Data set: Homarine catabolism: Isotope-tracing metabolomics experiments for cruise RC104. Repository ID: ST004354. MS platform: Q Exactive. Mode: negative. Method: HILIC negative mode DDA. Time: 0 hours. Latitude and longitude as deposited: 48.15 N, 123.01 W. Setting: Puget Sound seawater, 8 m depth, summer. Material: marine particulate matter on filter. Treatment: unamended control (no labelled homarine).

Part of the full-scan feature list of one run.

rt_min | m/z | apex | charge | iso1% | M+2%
1.65 | 76.987 | 3.3e4 | - | - | -
1.65 | 65.997 | 3.0e4 | - | - | -
1.65 | 271.085 | 2.4e4 | - | - | -
1.65 | 199.097 | 2.4e4 | - | - | -
1.65 | 177.077 | 2.2e4 | - | - | -
1.65 | 351.217 | 2.1e4 | - | - | -
1.65 | 127.050 | 1.1e4 | - | - | -
1.67 | 61.115 | 8.4e4 | - | - | -
1.67 | 211.279 | 4.2e4 | - | - | -
1.67 | 163.061 | 3.4e4 | - | - | -
1.67 | 175.062 | 2.2e4 | - | - | -
1.67 | 207.102 | 1.9e4 | - | - | -
1.67 | 161.082 | 1.5e4 | - | - | -
1.67 | 417.176 | 1.5e4 | - | - | -
1.67 | 363.181 | 1.4e4 | - | - | -
1.67 | 217.144 | 1.2e4 | - | - | -
1.70 | 173.022 | 3.4e4 | - | - | -
1.70 | 185.005 | 1.1e4 | - | - | -
1.70 | 474.285 | 1.1e4 | - | - | -
1.72 | 179.034 | 3.7e4 | - | - | -
1.72 | 221.081 | 2.2e4 | - | - | -
1.72 | 212.122 | 1.8e4 | - | - | -
1.74 | 141.000 | 6.8e4 | - | - | -
1.74 | 187.133 | 1.5e4 | - | - | -
1.74 | 104.024 | 1.5e4 | - | - | -
1.74 | 331.155 | 1.4e4 | - | - | -
1.74 | 119.024 | 1.2e4 | - | - | -
1.74 | 164.082 | 1.2e4 | - | - | -
1.76 | 212.017 | 3.7e4 | - | - | -
1.76 | 375.165 | 1.9e4 | - | - | -
1.76 | 211.066 | 1.6e4 | - | - | -
1.76 | 63.991 | 1.4e4 | - | - | -
1.76 | 505.192 | 1.4e4 | - | - | -
1.76 | 277.155 | 1.3e4 | - | - | -
1.76 | 153.091 | 1.2e4 | - | - | -
1.79 | 159.006 | 3.8e4 | - | - | -
1.79 | 96.055 | 2.8e4 | - | - | -
1.79 | 108.019 | 2.5e4 | - | - | -
1.79 | 153.022 | 1.7e4 | - | - | -
1.79 | 99.924 | 1.4e4 | - | - | -
1.81 | 225.007 | 1.9e4 | - | - | -
1.81 | 61.002 | 1.7e4 | - | - | -
1.81 | 145.982 | 1.5e4 | - | - | -
1.81 | 133.039 | 1.5e4 | - | - | -
1.81 | 201.149 | 1.5e4 | - | - | -
1.81 | 139.075 | 1.2e4 | - | - | -
1.81 | 141.091 | 1.2e4 | - | - | -
1.81 | 201.112 | 1.1e4 | - | - | -
1.83 | 243.171 | 2.6e4 | - | - | -
1.83 | 157.010 | 2.1e4 | - | - | -
1.86 | 141.000 | 7.1e4 | - | - | -
1.86 | 185.117 | 2.0e4 | - | - | -
1.86 | 158.955 | 1.6e4 | - | - | -
1.86 | 419.207 | 1.1e4 | - | - | -
1.88 | 242.176 | 7.8e4 | 1 | 22 | -
1.88 | 246.929 | 1.6e4 | - | - | -
1.88 | 165.018 | 1.6e4 | - | - | -
1.88 | 241.107 | 1.5e4 | - | - | -
1.88 | 95.984 | 1.2e4 | - | - | -
1.88 | 137.060 | 1.1e4 | - | - | -
1.90 | 145.086 | 3.8e4 | - | - | -
1.90 | 213.160 | 2.7e4 | - | - | -
1.90 | 117.091 | 2.5e4 | - | - | -
1.90 | 287.113 | 1.4e4 | - | - | -
1.90 | 101.034 | 1.2e4 | - | - | -
1.92 | 212.874 | 5.6e4 | - | - | -
1.92 | 211.279 | 5.3e4 | - | - | -
1.92 | 147.084 | 3.3e4 | - | - | -
1.92 | 61.036 | 2.1e4 | - | - | -
1.94 | 212.123 | 2.0e4 | - | - | -
1.94 | 199.133 | 1.7e4 | - | - | -
1.94 | 421.171 | 1.5e4 | - | - | -
1.94 | 165.077 | 1.2e4 | - | - | -
1.94 | 327.228 | 1.1e4 | - | - | -
1.97 | 227.092 | 6.2e4 | - | - | -
1.97 | 112.984 | 2.8e4 | - | - | -
1.97 | 165.055 | 2.0e4 | - | - | -
1.97 | 136.003 | 1.7e4 | - | - | -
1.97 | 337.330 | 1.7e4 | - | - | -
1.97 | 205.050 | 1.6e4 | - | - | -
1.97 | 193.013 | 1.4e4 | - | - | -
1.97 | 95.984 | 1.1e4 | - | - | -
1.99 | 141.000 | 6.9e4 | - | - | -
2.01 | 224.984 | 2.9e4 | - | - | -
2.01 | 163.075 | 2.1e4 | - | - | -
2.03 | 61.017 | 8.4e4 | - | - | -
2.03 | 199.006 | 4.3e4 | - | - | -
2.03 | 375.129 | 2.8e4 | - | - | -
2.03 | 217.041 | 2.6e4 | - | - | -
2.03 | 255.087 | 2.0e4 | - | - | -
2.03 | 241.996 | 1.7e4 | - | - | -
2.03 | 208.015 | 1.5e4 | - | - | -
2.03 | 261.127 | 1.5e4 | - | - | -
2.03 | 201.076 | 1.1e4 | - | - | -
2.06 | 214.144 | 4.0e4 | - | - | -
2.06 | 193.050 | 2.2e4 | - | - | -
2.06 | 159.084 | 1.5e4 | - | - | -
2.08 | 171.102 | 8.0e4 | - | - | -
2.08 | 180.033 | 2.5e4 | - | - | -
2.08 | 235.133 | 1.2e4 | - | - | -
2.10 | 129.054 | 3.7e4 | - | - | -
2.10 | 229.155 | 2.2e4 | - | - | -
2.12 | 141.000 | 7.1e4 | - | - | -
2.12 | 183.011 | 6.6e4 | - | - | -
2.12 | 197.081 | 2.4e4 | - | - | -
2.12 | 627.408 | 2.0e4 | - | - | -
2.12 | 564.412 | 1.6e4 | - | - | -
2.17 | 65.013 | 6.5e4 | - | - | -
2.17 | 121.051 | 6.2e4 | - | - | -
2.17 | 111.055 | 5.4e4 | - | - | -
2.17 | 68.013 | 4.5e4 | - | - | -
2.17 | 211.278 | 4.1e4 | - | - | -
2.17 | 118.040 | 3.9e4 | - | - | -
2.17 | 97.039 | 3.9e4 | - | - | -
2.17 | 138.066 | 3.5e4 | - | - | -
2.17 | 163.039 | 3.2e4 | - | - | -
2.17 | 159.066 | 3.2e4 | - | - | -
2.17 | 287.129 | 2.7e4 | - | - | -
2.17 | 173.082 | 1.9e4 | - | - | -
2.17 | 113.034 | 1.8e4 | - | - | -
2.17 | 513.328 | 1.7e4 | - | - | -
2.17 | 107.037 | 1.6e4 | - | - | -
2.17 | 236.124 | 1.6e4 | - | - | -
2.17 | 98.035 | 1.5e4 | - | - | -
2.17 | 116.024 | 1.5e4 | - | - | -
2.19 | 84.008 | 5.6e4 | - | - | -
2.19 | 305.124 | 5.1e4 | - | - | -
2.19 | 193.107 | 3.9e4 | - | - | -
2.19 | 338.244 | 3.8e4 | - | - | -
2.19 | 61.036 | 3.1e4 | - | - | -
2.19 | 147.066 | 3.1e4 | - | - | -
2.19 | 337.150 | 1.9e4 | - | - | -
2.19 | 121.039 | 1.8e4 | - | - | -
2.19 | 135.066 | 1.8e4 | - | - | -
2.19 | 61.004 | 1.6e4 | - | - | -
2.19 | 312.011 | 1.5e4 | - | - | -
2.19 | 119.060 | 1.4e4 | - | - | -
2.21 | 514.323 | 3.7e4 | - | - | -
2.21 | 451.328 | 2.2e4 | - | - | -
2.21 | 153.018 | 1.6e4 | - | - | -
2.21 | 305.103 | 1.5e4 | - | - | -
2.21 | 273.917 | 1.1e4 | - | - | -
2.24 | 401.240 | 4.6e4 | - | - | -
2.24 | 213.043 | 3.7e4 | - | - | -
2.24 | 105.054 | 2.6e4 | - | - | -
2.24 | 223.060 | 2.0e4 | - | - | -
2.24 | 379.115 | 1.9e4 | - | - | -
2.24 | 474.285 | 1.4e4 | - | - | -
2.24 | 135.035 | 1.2e4 | - | - | -
2.26 | 137.023 | 2.6e4 | - | - | -
2.26 | 95.984 | 1.3e4 | - | - | -
2.26 | 134.864 | 1.2e4 | - | - | -
2.28 | 183.102 | 3.9e4 | - | - | -
2.28 | 138.018 | 3.6e4 | - | - | -
2.28 | 212.132 | 3.1e4 | - | - | -
2.28 | 158.955 | 2.0e4 | - | - | -
2.28 | 94.912 | 1.4e4 | - | - | -
2.28 | 215.110 | 1.2e4 | - | - | -
2.31 | 131.070 | 4.5e4 | - | - | -
2.31 | 241.071 | 3.1e4 | - | - | -
2.31 | 212.027 | 1.5e4 | - | - | -
2.31 | 107.049 | 1.3e4 | - | - | -
2.31 | 217.071 | 1.2e4 | - | - | -
2.31 | 149.096 | 1.1e4 | - | - | -
2.31 | 215.092 | 1.1e4 | - | - | -
2.31 | 277.144 | 1.1e4 | - | - | -
2.33 | 217.107 | 7.4e4 | - | - | -
2.33 | 157.086 | 5.2e4 | - | - | -
2.33 | 245.102 | 5.0e4 | - | - | -
2.33 | 155.070 | 3.9e4 | - | - | -
2.33 | 291.108 | 3.1e4 | - | - | -
2.33 | 193.086 | 2.4e4 | - | - | -
2.33 | 357.214 | 1.5e4 | - | - | -
2.33 | 215.055 | 1.2e4 | - | - | -
2.35 | 61.017 | 5.4e4 | - | - | -
2.35 | 173.117 | 3.4e4 | - | - | -
2.35 | 211.912 | 3.2e4 | - | - | -
2.35 | 173.081 | 1.9e4 | - | - | -
2.35 | 127.039 | 1.5e4 | - | - | -
2.35 | 185.045 | 1.5e4 | - | - | -
2.37 | 115.039 | 4.9e4 | - | - | -
2.37 | 169.086 | 2.8e4 | - | - | -
2.37 | 238.127 | 2.8e4 | - | - | -
2.37 | 185.081 | 2.1e4 | - | - | -
2.37 | 351.129 | 2.0e4 | - | - | -
2.37 | 183.065 | 1.9e4 | - | - | -
2.37 | 169.050 | 1.8e4 | - | - | -
2.37 | 111.044 | 1.4e4 | - | - | -
2.37 | 203.092 | 1.4e4 | - | - | -
2.37 | 127.075 | 1.4e4 | - | - | -
2.37 | 181.086 | 1.3e4 | - | - | -
2.37 | 99.007 | 1.2e4 | - | - | -
2.37 | 123.044 | 1.2e4 | - | - | -
2.37 | 141.018 | 1.2e4 | - | - | -
2.40 | 233.102 | 8.5e4 | - | - | -
2.40 | 314.084 | 6.7e4 | - | - | -
2.40 | 187.060 | 5.5e4 | - | - | -
2.40 | 178.026 | 5.4e4 | - | - | -
2.40 | 143.070 | 5.1e4 | - | - | -
2.40 | 177.018 | 4.8e4 | - | - | -
